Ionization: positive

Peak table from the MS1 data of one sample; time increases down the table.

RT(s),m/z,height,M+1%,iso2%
70,189.134,2.7e5,-,-
73,420.319,3.3e5,-,-
79,145.383,8.6e5,-,-
82,171.564,1.3e6,-,-
82,171.562,8.8e5,-,-
82,198.097,7.7e5,-,-
82,327.117,7.6e5,-,-
82,343.117,7.5e5,-,-
82,114.376,6.8e5,-,-
82,325.106,5.5e5,-,-
82,505.175,3.3e5,-,-
82,228.543,2.8e5,-,-
86,307.102,8.2e5,-,-
86,162.556,5.5e5,-,-
86,259.081,5.3e5,-,-
86,271.081,3.4e5,-,-
89,667.229,7.8e5,-,-
89,182.080,7.1e5,-,-
89,145.384,3.2e5,-,-
89,353.091,2.9e5,-,-
89,252.592,2.5e5,-,-
92,522.203,1.1e6,23,72
92,243.072,9.1e5,-,-
95,379.088,1.1e6,-,-
95,361.579,1.1e6,33,-
95,523.130,1.0e6,-,-
95,281.070,8.3e5,-,-
95,703.194,7.6e5,-,-
95,145.383,7.4e5,-,-
95,461.115,6.0e5,-,-
95,542.141,5.7e5,-,-
95,145.383,2.5e5,-,-
98,694.188,1.3e6,69,-
98,686.202,1.1e6,-,-
98,452.109,1.1e6,-,-
98,533.136,9.7e5,-,-
98,720.140,9.5e5,-,-
98,289.056,9.1e5,32,-
98,441.614,8.1e5,-,-
98,612.658,8.0e5,38,-
98,219.538,7.7e5,-,-
98,453.107,7.2e5,-,-
98,372.081,5.8e5,-,-
98,531.632,5.2e5,-,-
98,290.057,4.8e5,-,-
98,371.585,4.6e5,-,-
98,282.049,4.0e5,-,-
98,520.169,3.0e5,-,-
98,229.544,2.8e5,-,-
98,279.987,2.3e5,-,-
101,272.065,1.1e6,-,-
101,558.087,1.0e6,-,-
101,353.593,9.1e5,-,-
101,684.256,8.9e5,-,-
101,182.984,5.0e5,-,-
101,775.214,4.7e5,-,-
101,360.080,4.4e5,-,-
101,281.051,4.4e5,-,-
101,360.579,4.0e5,-,-
101,450.604,3.4e5,-,-
104,474.218,7.9e5,-,-
104,693.685,6.8e5,-,-
104,312.165,6.5e5,-,-
104,180.069,2.8e5,-,-
108,649.218,1.1e6,-,-
108,441.606,9.4e5,-,-
108,441.106,5.5e5,-,-
108,426.129,3.6e5,-,-
108,221.055,3.6e5,-,-
108,261.570,2.5e5,-,-
111,275.618,1.3e6,32,-
111,522.632,9.9e5,-,-
111,524.632,9.3e5,47,-
111,684.680,8.9e5,-,-
111,360.574,8.3e5,-,-
111,507.156,4.5e5,-,-
111,145.049,1.3e5,-,-
114,605.157,1.3e6,41,-
114,244.034,1.2e6,22,-
114,441.019,1.2e6,-,-
114,444.102,1.0e6,41,-
114,677.197,9.1e5,-,-
114,311.045,7.1e5,-,-
114,365.996,5.0e5,-,-
114,774.711,5.0e5,56,-
114,217.062,2.2e5,-,-
117,523.633,1.3e6,-,-
117,456.991,1.0e6,-,-
117,306.997,1.0e6,-,-
117,294.155,9.7e5,-,-
117,308.081,8.1e5,-,-
117,277.972,7.3e5,-,-
117,319.966,6.8e5,-,-
117,326.965,6.5e5,-,-
117,530.057,5.1e5,-,-
117,314.479,4.7e5,-,-
117,160.983,4.6e5,-,-
117,334.066,4.2e5,-,-
117,153.543,3.8e5,-,-
117,160.981,3.7e5,-,-
